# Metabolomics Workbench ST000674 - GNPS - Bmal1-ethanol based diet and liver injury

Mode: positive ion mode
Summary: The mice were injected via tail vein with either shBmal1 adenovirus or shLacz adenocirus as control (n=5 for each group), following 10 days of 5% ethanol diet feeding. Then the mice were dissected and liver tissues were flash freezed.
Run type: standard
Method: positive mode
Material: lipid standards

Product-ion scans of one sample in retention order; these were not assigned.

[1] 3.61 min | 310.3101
**over 20%** 101.0607, 237.1140, 293.1749, 293.2280, 310.3143
**5 to 20%** 107.0936, 181.0873, 209.0903, 275.2789
**up to 5%** 137.1332, 251.1258, 275.1888, 292.1795

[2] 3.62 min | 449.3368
**over 20%** 59.0639, 449.3391

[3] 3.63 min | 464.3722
**over 20%** 74.0984, 429.0933, 464.3691
**5 to 20%** 149.0298, 171.1400, 341.0094, 342.9984, 357.0764, 431.0967, 447.1196
**up to 5%** 315.0148, 324.9889

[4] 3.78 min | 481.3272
**over 20%** 327.2903, 481.3295
**5 to 20%** 88.1145, 89.1179, 169.0241, 257.0010, 421.2660
**up to 5%** 372.9718, 463.3173

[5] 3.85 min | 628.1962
**over 20%** 223.0640, 266.9989, 281.0519, 341.0175, 355.0705, 371.1025, 445.1201, 628.1960
**5 to 20%** 207.0322, 297.0830, 429.0906, 593.1567
**up to 5%** 611.1674

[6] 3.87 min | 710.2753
**over 20%** 537.0136, 599.0358, 710.2728
**5 to 20%** 100.1131, 135.0622, 197.0764, 463.0082, 537.0359, 615.0589, 615.0715, 675.0981
**up to 5%** 599.0073, 650.1125, 693.0930

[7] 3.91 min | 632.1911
**over 20%** 357.0686, 358.0707, 359.0654, 373.1021, 374.1014, 375.0980, 449.1180, 632.1920
**5 to 20%** 225.0606, 268.9960, 283.0471, 356.0725, 372.1062, 447.1191

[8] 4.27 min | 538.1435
**over 20%** 207.0307, 223.0631, 281.0513, 521.1206, 538.1457
**5 to 20%** 297.0812, 299.0612, 503.1101
**up to 5%** 415.0399

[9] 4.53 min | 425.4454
**over 20%** 88.1133, 425.4493
**5 to 20%** 88.0767

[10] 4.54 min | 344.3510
**over 20%** 327.0102, 327.0786, 344.3504
**5 to 20%** 98.9843, 174.9911, 215.0253, 250.9992, 327.2072

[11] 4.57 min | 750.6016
**over 20%** 413.2666

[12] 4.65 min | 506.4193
**over 20%** 88.1132, 506.4229
**5 to 20%** 116.1448, 200.9353, 433.2618, 453.2082
**up to 5%** 116.1034

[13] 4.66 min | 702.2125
**over 20%** 341.0184, 355.0707, 371.1017, 429.0901, 445.1201, 702.2133
**5 to 20%** 207.0321, 223.0636, 266.9991, 281.0517, 297.0823, 667.1760
**up to 5%** 315.0930, 519.1387

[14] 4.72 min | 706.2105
**over 20%** 357.0675, 373.0996, 706.2116
**5 to 20%** 343.0154, 358.0680, 359.0672, 374.1018, 375.0974, 431.0872, 433.0837, 447.1193, 448.1184, 449.1164, 671.1796

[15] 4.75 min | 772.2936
**over 20%** 88.1133, 772.2894
**5 to 20%** 184.0727
**up to 5%** 648.7690

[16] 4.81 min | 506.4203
**over 20%** 88.1131, 506.4199
**5 to 20%** 471.2222
**up to 5%** 88.0756

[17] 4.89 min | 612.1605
**over 20%** 281.0516, 297.0821, 355.0701, 371.1041, 595.1389, 612.1654
**5 to 20%** 207.0342, 223.0628, 267.0019, 299.0589, 457.0140, 487.0485, 489.8484, 551.8832

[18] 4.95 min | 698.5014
**over 20%** 698.5013
**5 to 20%** 74.0978
**up to 5%** 235.0756, 332.8970, 615.2301, 636.7743

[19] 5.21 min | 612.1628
**over 20%** 223.0642, 281.0516, 297.0834, 355.0705, 595.1384, 612.1652
**5 to 20%** 207.0321, 267.0004, 299.0613, 373.0801

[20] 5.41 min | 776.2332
**over 20%** 281.0516, 355.0709, 371.1024, 429.0897, 445.1214, 776.2334
**5 to 20%** 223.0632, 266.9995, 297.0830, 341.0188, 503.1083, 519.1406, 741.1948
**up to 5%** 415.0381

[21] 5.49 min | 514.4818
**over 20%** 88.1126, 329.2062, 413.2677, 514.4816
**5 to 20%** 134.0905, 225.0069, 354.3216, 497.4076

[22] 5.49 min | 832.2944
**over 20%** 74.0997, 832.2955
**5 to 20%** 355.0752
**up to 5%** 69.0478, 429.2659, 575.3185

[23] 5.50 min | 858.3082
**over 20%** 100.1122, 534.9705, 596.9801, 685.0516
**5 to 20%** 135.0616, 685.0840, 798.1304

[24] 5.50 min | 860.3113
**over 20%** 100.1128, 536.9761, 687.0436
**5 to 20%** 101.0692, 101.1125, 102.1234, 686.0782

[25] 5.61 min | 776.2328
**over 20%** 355.0705, 371.1016, 429.0875, 445.1208, 776.2335
**5 to 20%** 223.0642, 266.9991, 281.0511, 297.0811, 341.0171, 503.1073, 519.1396, 741.1982
**up to 5%** 415.0316

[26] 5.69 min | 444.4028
**over 20%** 185.1176, 427.3790
**5 to 20%** 121.1012, 139.1095, 203.1313, 297.2415, 315.1843, 315.2542, 427.2610, 427.2980, 444.4050
**up to 5%** 299.1661, 399.2651, 427.3176

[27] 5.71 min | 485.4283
**over 20%** 59.0639, 88.1119, 485.4284
**5 to 20%** 259.0203, 384.3365, 427.1594
**up to 5%** 173.0787

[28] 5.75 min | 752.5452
**over 20%** 579.5348, 671.2361, 752.5402
**5 to 20%** 418.9618, 657.2336
**up to 5%** 100.1122

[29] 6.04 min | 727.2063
**over 20%** 727.2075
**5 to 20%** 59.0639
**up to 5%** 668.4923, 682.4839

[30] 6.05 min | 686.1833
**over 20%** 281.0518, 355.0711, 371.1024, 686.1850
**5 to 20%** 207.0340, 223.0628, 267.0006, 297.0838, 341.0147, 373.0841, 429.0902
**up to 5%** 445.1202, 669.1534

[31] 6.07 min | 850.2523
**over 20%** 355.0710, 371.1023, 429.0901, 445.1216, 815.2151, 850.2521
**5 to 20%** 223.0639, 266.9997, 281.0517, 297.0830, 341.0189, 503.1089, 519.1398
**up to 5%** 577.1285

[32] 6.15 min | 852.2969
**over 20%** 281.0502, 341.0186, 355.0700, 356.0710, 357.0682, 371.1013, 372.1035, 373.0996, 429.0887, 431.0872, 445.1187, 446.1217, 447.1227, 817.2185

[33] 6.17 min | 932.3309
**over 20%** 759.0777, 932.3209
**5 to 20%** 100.1134, 281.0544, 608.9799, 609.0048, 849.2405, 849.2755
**up to 5%** 55.0575, 99.0949, 671.0165, 735.0917, 747.0787, 759.0430

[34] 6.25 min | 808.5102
**over 20%** 184.0719, 721.4797, 808.5145
**5 to 20%** 185.0752, 451.2314, 537.3453, 621.4680, 666.4435, 697.3206, 773.6091
**up to 5%** 451.2052, 713.3595

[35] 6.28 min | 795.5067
**over 20%** 262.0510, 795.5129
**up to 5%** 184.9677, 198.9731, 700.2839

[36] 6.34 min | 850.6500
**over 20%** 790.4999
**5 to 20%** 355.0697, 579.5417, 719.6042, 739.5660, 739.5824, 850.6608
**up to 5%** 737.0745, 789.5063

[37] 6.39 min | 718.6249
**over 20%** 184.0737, 185.0770
**5 to 20%** 700.5861

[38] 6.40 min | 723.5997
**over 20%** 664.5274, 723.5986
**5 to 20%** 540.5352
**up to 5%** 510.5325, 516.5099

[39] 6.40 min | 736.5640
**over 20%** 736.5634
**5 to 20%** 516.5181, 534.5272, 707.0265
**up to 5%** 294.2815, 469.8104, 517.5176, 535.5206, 579.5179, 579.5430, 611.2612, 652.4412, 696.4675, 707.5325

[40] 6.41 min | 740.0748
**over 20%** 556.5067, 557.5090, 680.4982, 681.5038, 740.0758

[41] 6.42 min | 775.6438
**over 20%** 184.0736, 717.5920
**5 to 20%** 775.6436

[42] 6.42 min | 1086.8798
**over 20%** 717.5898, 718.5963, 739.5729, 740.5860, 1086.8739
**5 to 20%** 184.0741, 680.4978

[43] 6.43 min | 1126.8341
**over 20%** 739.5670, 1126.8391
**5 to 20%** 680.4869, 740.5786, 741.5706

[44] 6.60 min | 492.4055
**over 20%** 102.1286, 363.1736, 419.2369, 475.2964, 492.4030
**5 to 20%** 251.0496, 307.1104
**up to 5%** 88.1151, 149.0221

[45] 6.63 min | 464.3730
**over 20%** 74.0993, 464.3709
**5 to 20%** 165.0466, 342.0250, 343.0248, 417.3289, 429.1086, 447.1020

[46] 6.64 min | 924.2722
**over 20%** 355.0712, 371.1029, 429.0905, 445.1218, 889.2360, 924.2714
**5 to 20%** 266.9999, 281.0521, 341.0194, 503.1091, 519.1413
**up to 5%** 223.0641, 297.0829, 651.1485

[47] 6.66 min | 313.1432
**over 20%** 91.0555, 149.0242, 313.1430
**5 to 20%** 205.0801, 252.9983
**up to 5%** 205.0919

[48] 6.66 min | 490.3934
**over 20%** 100.1129, 490.3878
**5 to 20%** 473.2913
**up to 5%** 88.1204

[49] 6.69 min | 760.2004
**over 20%** 355.0714, 371.1014, 760.2032
**5 to 20%** 223.0643, 267.0002, 281.0524, 341.0183, 429.0892, 445.1197
**up to 5%** 207.0343, 297.0818

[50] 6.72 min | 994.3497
**over 20%** 88.1135, 994.3497
**up to 5%** 659.0034, 671.0364, 735.0695, 821.0238, 934.3750

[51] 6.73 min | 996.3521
**over 20%** 996.3489
**5 to 20%** 88.1143
**up to 5%** 88.0746, 808.5185, 823.1018, 936.3196, 936.3477, 961.2390

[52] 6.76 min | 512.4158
**over 20%** 327.2051, 512.4165
**5 to 20%** 89.0602, 133.0849, 177.1157, 495.3973
**up to 5%** 221.1364

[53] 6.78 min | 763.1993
**over 20%** 763.2022
**5 to 20%** 283.0535, 342.0233, 355.0764, 356.0732, 357.0706, 358.0678, 372.0981, 373.1005, 374.1036, 432.0900, 727.4891
**up to 5%** 184.0725, 284.0565

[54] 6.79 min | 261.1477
**over 20%** 98.9743, 140.0024, 158.9938, 160.0300, 201.0643, 220.0658
**5 to 20%** 99.9806, 141.0364

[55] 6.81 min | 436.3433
**over 20%** 149.0233, 391.2874, 436.3403
**5 to 20%** 71.0881, 167.0334, 261.1470, 279.1562, 419.3118
**up to 5%** 102.1301, 121.0321

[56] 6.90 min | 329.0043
**over 20%** 98.9854, 174.9929, 250.9987, 252.9964
**5 to 20%** 176.9868
**up to 5%** 80.9733, 209.8879, 253.0141

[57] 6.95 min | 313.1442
**over 20%** 91.0554, 149.0237, 313.1445
**5 to 20%** 205.0867
**up to 5%** 88.1124

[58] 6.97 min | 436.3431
**over 20%** 149.0208, 167.0303, 279.1631, 391.2808, 436.3401
**5 to 20%** 57.0748, 419.3147
**up to 5%** 88.1132

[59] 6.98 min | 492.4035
**over 20%** 102.1295, 363.1771, 492.4016
**5 to 20%** 251.0417, 307.0972, 419.2552, 475.2804, 475.2971
**up to 5%** 60.0865, 419.2257

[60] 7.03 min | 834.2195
**over 20%** 355.0688, 371.1053, 834.2245
**5 to 20%** 184.0761, 281.0478, 341.0194, 429.0870, 445.1174, 503.0950
**up to 5%** 297.0771, 738.4302, 774.3983, 774.4289, 774.5015

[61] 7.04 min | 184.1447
**over 20%** 84.0824, 101.1077, 125.1101, 184.1421
**5 to 20%** 59.0647, 82.9936, 128.0566

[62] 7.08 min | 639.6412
**over 20%** 88.1138, 534.5259, 639.6406
**5 to 20%** 264.2691, 552.5360
**up to 5%** 516.5159

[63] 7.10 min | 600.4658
**over 20%** 415.2526, 600.4681
**5 to 20%** 133.0857, 177.1144, 537.5349, 583.4274
**up to 5%** 89.0569, 264.2696

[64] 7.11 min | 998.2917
**over 20%** 355.0710, 371.1023, 429.0905, 445.1210, 998.2896
**5 to 20%** 281.0516, 341.0187, 503.1101, 963.2520
**up to 5%** 223.0637, 266.9995, 297.0833, 415.0375, 519.1401

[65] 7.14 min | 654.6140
**over 20%** 102.1290, 103.0884, 264.2674, 534.5244, 535.5273, 536.5258, 553.5396, 555.5406, 654.6156
**5 to 20%** 265.2779, 516.5140, 537.5467, 552.5274, 554.5431

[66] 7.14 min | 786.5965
**over 20%** 786.5980
**5 to 20%** 184.0745
**up to 5%** 124.9975, 207.9979, 574.4956, 579.5400, 699.4866, 784.0291

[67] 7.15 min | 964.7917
**over 20%** 413.2653, 574.5172, 964.7912

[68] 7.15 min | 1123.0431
**over 20%** 571.5029, 847.2734, 1123.0327
**5 to 20%** 847.7487, 847.7766

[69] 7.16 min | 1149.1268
**over 20%** 534.5265, 552.5321, 1104.0546, 1149.1339
**5 to 20%** 264.2700, 371.1099, 597.5608, 597.5971

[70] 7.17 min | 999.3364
**over 20%** 281.0522, 341.0196, 355.0714, 356.0723, 371.1031, 372.1036, 429.0905, 430.0913, 445.1220, 446.1221, 503.1097, 504.1085, 964.2543
**5 to 20%** 342.0195

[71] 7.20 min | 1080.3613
**over 20%** 1080.3571
**5 to 20%** 100.1125, 1020.3931
**up to 5%** 97.0752, 99.0902, 575.5258, 907.0894, 1020.3286, 1020.3602, 1044.3292

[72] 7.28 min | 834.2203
**over 20%** 355.0709, 371.1015, 834.2206
**5 to 20%** 281.0504, 341.0200, 429.0892, 445.1202
**up to 5%** 223.0645, 267.0003, 297.0844, 447.1010

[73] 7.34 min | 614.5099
**over 20%** 100.1135, 429.2332, 579.3718, 614.5146
**5 to 20%** 133.0846, 281.0129, 295.0342, 563.3362, 597.3863
**up to 5%** 252.9862, 309.0472, 521.2586, 549.3345, 563.3637

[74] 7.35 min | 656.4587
**over 20%** 281.0151, 309.0467, 579.3421, 591.3763, 621.4249, 639.4401, 656.4602
**5 to 20%** 252.9792, 297.0107, 325.0424, 337.0739, 549.2888, 549.3045, 561.3356

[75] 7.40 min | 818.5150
**over 20%** 758.5005, 818.5240
**5 to 20%** 445.2039, 715.4587

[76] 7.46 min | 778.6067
**over 20%** 579.5366, 720.5582, 778.6034
**5 to 20%** 743.6257
**up to 5%** 221.0480, 473.3309, 761.6476

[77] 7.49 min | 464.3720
**over 20%** 74.0982, 464.3751
**5 to 20%** 223.0578, 343.0220, 419.3186, 447.1146
**up to 5%** 88.1128, 149.0247, 429.0959

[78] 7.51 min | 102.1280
**over 20%** 60.0479, 102.1299
**5 to 20%** 58.0682, 60.0847, 74.0993

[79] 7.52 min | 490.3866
**over 20%** 100.1132, 490.3906
**5 to 20%** 83.0872

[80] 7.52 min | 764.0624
**over 20%** 184.0734
**5 to 20%** 185.0769
**up to 5%** 579.5311

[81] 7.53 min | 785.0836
**over 20%** 579.5392, 601.5189, 602.5220, 725.5115, 726.5167, 785.0874
**5 to 20%** 146.9825, 580.5392
**up to 5%** 455.2550

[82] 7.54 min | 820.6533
**over 20%** 762.6042, 820.6558
**5 to 20%** 184.0736

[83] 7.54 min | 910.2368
**over 20%** 747.5071, 910.2265
**5 to 20%** 281.0463, 357.0593, 357.0753, 371.1292, 372.1018, 445.1070, 447.1177, 451.2214, 554.3190, 784.5737, 785.5842, 879.0684

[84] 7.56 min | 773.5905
**over 20%** 762.6038
**5 to 20%** 184.0721, 601.5169, 725.5074, 763.6142, 773.5902

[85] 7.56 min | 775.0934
**over 20%** 184.0760, 727.5082, 762.5994, 762.6258, 763.6024, 764.4957, 764.5267, 764.6011, 765.4942, 765.6168, 775.0831
**5 to 20%** 602.4983, 726.5092, 762.5782

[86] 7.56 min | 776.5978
**over 20%** 716.4494, 768.6074, 776.5931
**5 to 20%** 579.5349, 591.3540, 601.4940, 601.5222, 709.5321, 725.5201
**up to 5%** 445.1958, 609.2520, 725.4923

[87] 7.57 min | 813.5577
**over 20%** 725.5033, 782.0750, 784.5837
**5 to 20%** 184.0690, 185.0786, 579.5380, 685.4326, 785.5753, 813.5504
**up to 5%** 146.9806, 725.5294

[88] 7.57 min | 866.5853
**over 20%** 725.5089, 784.5814, 866.5835
**5 to 20%** 601.5206
**up to 5%** 725.4822, 771.3190

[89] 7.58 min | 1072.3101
**over 20%** 355.0703, 371.1019, 429.0895, 445.1208, 1037.2732, 1072.3076
**5 to 20%** 281.0515, 341.0183, 503.1095
**up to 5%** 221.0844, 266.9991, 297.0832, 519.1389, 577.1259

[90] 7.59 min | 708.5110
**over 20%** 551.3298, 607.3948, 663.4570, 708.5115
**5 to 20%** 495.2686
**up to 5%** 439.1990

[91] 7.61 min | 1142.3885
**over 20%** 88.1125, 1142.3956
**5 to 20%** 763.6129, 784.5986, 1082.5214, 1112.2600
**up to 5%** 785.6099
